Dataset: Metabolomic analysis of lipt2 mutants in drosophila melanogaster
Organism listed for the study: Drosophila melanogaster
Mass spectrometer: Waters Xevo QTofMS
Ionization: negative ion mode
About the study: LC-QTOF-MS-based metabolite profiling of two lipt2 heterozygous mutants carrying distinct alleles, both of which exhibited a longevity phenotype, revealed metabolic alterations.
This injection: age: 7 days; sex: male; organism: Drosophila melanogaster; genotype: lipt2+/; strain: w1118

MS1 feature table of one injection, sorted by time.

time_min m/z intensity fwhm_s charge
16.11 398.963 4.1e0 5 -
16.12 460.330 1.3e1 13 -
16.12 307.229 1.1e1 6 -
16.12 126.933 1.0e1 6 -
16.12 804.602 5.1e0 7 -
16.12 84.944 3.0e0 5 -
16.12 828.599 3.0e0 3 -
16.12 171.027 3.0e0 6 -
16.13 234.978 1.2e1 4 -
16.13 253.220 1.0e1 6 -
16.13 370.954 7.1e0 5 -
16.13 87.047 6.1e0 9 -
16.13 91.037 3.0e0 4 -
16.14 129.004 1.2e1 6 -
16.14 716.535 1.1e1 7 -
16.14 403.263 1.0e1 5 -
16.14 520.920 4.1e0 3 -
16.15 698.543 1.2e1 7 -
16.15 84.994 7.1e0 6 -
16.15 135.038 5.6e0 7 -
16.15 104.950 5.1e0 5 -
16.15 710.880 3.0e0 7 -
16.17 143.034 8.1e0 3 -
16.17 652.525 8.1e0 5 -
16.17 166.994 7.1e0 8 -
16.17 164.030 3.0e0 6 -
16.18 505.333 1.5e1 6 -
16.18 182.988 9.1e0 2 -
16.18 337.235 9.1e0 14 -
16.18 60.018 8.1e0 12 -
16.18 282.261 7.4e0 4 -
16.18 347.213 5.1e0 6 -
16.18 116.971 4.6e0 6 -
16.19 387.109 4.1e0 7 -
16.20 384.939 1.1e1 4 -
16.20 230.871 1.0e1 6 -
16.20 656.891 4.1e0 6 -
16.21 373.009 6.8e0 8 -
16.21 127.077 3.0e0 4 -
16.22 276.993 1.0e1 5 -
16.22 105.022 6.1e0 5 -
16.24 460.335 1.1e1 5 -
16.24 684.553 4.1e0 7 -
16.24 146.967 3.0e0 3 -
16.25 341.112 1.1e1 5 -
16.26 370.958 1.0e1 7 -
16.26 129.972 8.1e0 9 -
16.26 75.004 5.1e0 7 -
16.27 591.280 1.6e1 7 -
16.27 227.204 1.2e1 4 -
16.27 68.993 5.1e0 6 -
16.27 369.285 2.0e0 5 -
16.28 143.026 1.3e1 5 -
16.29 323.226 1.4e1 6 -
16.29 451.344 7.9e0 3 -
16.29 105.018 7.1e0 10 -
16.29 60.020 4.1e0 3 -
16.31 182.991 5.9e0 8 -
16.31 452.914 5.1e0 6 -
16.31 59.662 2.0e0 7 -
16.32 506.952 6.1e0 4 -
16.32 154.083 3.0e0 4 -
16.33 220.999 1.2e1 4 -
16.33 438.953 8.1e0 8 -
16.33 177.092 5.1e0 7 -
16.34 129.975 1.2e1 4 -
16.35 506.341 7.1e0 7 -
16.35 110.983 3.8e0 5 -
16.35 128.315 2.0e0 4 -
16.36 230.866 1.2e1 10 -
16.36 84.992 8.7e0 7 -
16.36 115.080 6.1e0 4 -
16.38 125.045 8.1e0 13 -
16.38 82.947 7.1e0 8 -
16.38 179.051 6.1e0 15 -
16.38 466.359 3.0e0 7 -
16.39 157.002 1.0e1 5 -
16.39 132.943 6.1e0 6 -
16.39 730.552 5.9e0 7 -
16.39 806.603 3.0e0 7 -
16.40 234.984 1.4e1 8 -
16.40 182.983 9.1e0 7 -
16.41 91.003 1.5e1 10 -
16.41 311.305 6.1e0 6 -
16.41 109.043 3.0e0 8 -
16.42 221.003 5.1e0 5 -
16.43 276.991 1.1e1 6 -
16.43 126.937 9.1e0 11 -
16.43 309.014 4.1e0 7 -
16.43 423.306 2.0e0 5 -
16.46 114.995 7.1e0 5 -
16.46 96.963 3.2e0 3 -
16.46 132.982 3.0e0 6 -
16.46 187.136 2.0e0 6 -
16.47 529.462 1.3e1 4 -
16.48 121.031 1.2e1 6 -
16.48 506.922 8.1e0 4 -
16.48 285.273 8.1e0 8 -
16.48 323.217 7.1e0 8 -
16.48 60.017 7.1e0 12 -
16.49 307.232 1.4e1 9 -
16.49 592.291 6.1e0 10 -
16.49 461.335 4.1e0 6 -
16.50 132.935 8.1e0 4 -
16.50 166.990 6.1e0 6 -
16.53 316.949 1.5e1 9 -
16.53 311.288 8.1e0 5 -
16.53 130.610 3.0e0 6 -
16.53 104.956 3.0e0 6 -
16.53 128.576 3.0e0 3 -
16.54 197.002 1.1e1 6 -
16.54 143.109 8.1e0 8 -
16.54 129.013 4.1e0 5 -
16.54 103.041 4.1e0 6 -
16.55 209.009 1.2e1 5 -
16.55 468.974 4.1e0 5 -
16.55 552.932 2.0e0 8 -
16.56 168.994 7.7e0 8 -
16.56 114.063 7.1e0 4 -
16.56 146.967 3.0e0 5 -
16.57 231.880 6.1e0 5 -
16.57 451.334 5.8e0 5 -
16.57 426.955 4.1e0 6 -
16.57 201.125 4.1e0 4 -
16.58 102.955 1.3e1 4 -
16.58 384.947 1.1e1 9 -
16.58 330.969 1.0e1 4 -
16.58 166.993 7.1e0 6 -
16.58 347.223 4.6e0 12 -
16.60 665.539 1.2e1 3 -
16.60 230.875 1.0e1 9 -
16.60 129.977 9.1e0 8 -
16.60 132.947 7.7e0 5 -
16.60 269.251 7.0e0 9 -
16.60 61.991 4.4e0 5 -
16.60 109.037 4.1e0 5 -
16.60 161.047 2.0e0 4 -
16.61 505.330 1.3e1 11 -
16.61 339.230 1.0e1 4 -
16.61 711.555 8.5e0 5 -
16.61 307.011 6.9e0 4 -
16.62 197.006 1.2e1 5 -
16.62 115.076 9.1e0 6 -
16.62 431.169 3.0e0 5 -
16.69 714.518 1.3e1 2 -
16.69 118.971 7.1e0 4 -
16.69 104.957 5.1e0 4 -
16.73 524.988 4.1e0 7 -
16.73 704.966 2.0e0 8 -
16.75 116.931 8.4e0 7 -
16.77 502.983 7.7e0 4 -
16.78 330.987 1.4e1 4 -
16.78 459.962 4.1e0 3 -
16.80 206.981 1.5e1 6 -
16.80 320.953 4.1e0 4 -
16.82 143.020 3.0e0 5 -
16.84 299.962 1.0e1 5 -
16.85 371.908 4.1e0 4 -
16.87 60.020 3.0e0 8 -
16.88 91.007 5.1e0 6 -
16.89 214.939 1.3e1 8 -
16.89 299.011 1.0e1 4 -
16.89 326.966 5.1e0 6 -
16.89 98.907 4.1e0 4 -
16.89 146.907 3.8e0 6 -
16.90 110.944 1.6e1 8 -
16.90 134.864 1.2e1 13 -
16.90 114.941 5.6e0 3 -
16.91 366.901 1.4e1 6 -
16.91 338.859 1.0e1 8 -
16.91 196.977 7.6e0 6 -
16.91 160.963 5.1e0 8 -
16.91 626.902 2.0e0 6 -
16.92 156.929 1.5e1 7 -
16.92 308.963 9.1e0 6 -
16.92 202.916 9.1e0 8 -
16.92 176.966 7.1e0 6 -
16.92 188.898 6.1e0 4 -
16.92 100.911 6.0e0 6 -
16.92 201.919 5.1e0 5 -
16.92 117.928 4.1e0 7 -
16.94 132.871 1.1e1 8 -
16.95 142.975 1.4e1 10 -
16.95 203.941 4.1e0 8 -
16.97 116.930 1.5e1 14 -
16.97 128.957 1.3e1 8 -
16.97 100.935 4.1e0 6 -
16.98 142.020 8.1e0 6 -
16.99 312.952 5.1e0 6 -
17.07 232.979 8.7e0 12 -
17.10 212.935 7.1e0 6 -
17.10 60.020 4.0e0 4 -
17.12 291.982 4.1e0 5 -
17.14 188.965 1.6e1 4 -
17.16 128.958 1.1e1 5 -
17.17 158.993 3.0e0 6 -
17.24 228.955 2.0e0 8 -
17.28 144.975 2.6e0 6 -
17.31 142.979 1.4e1 4 -
17.31 249.975 1.1e1 8 -
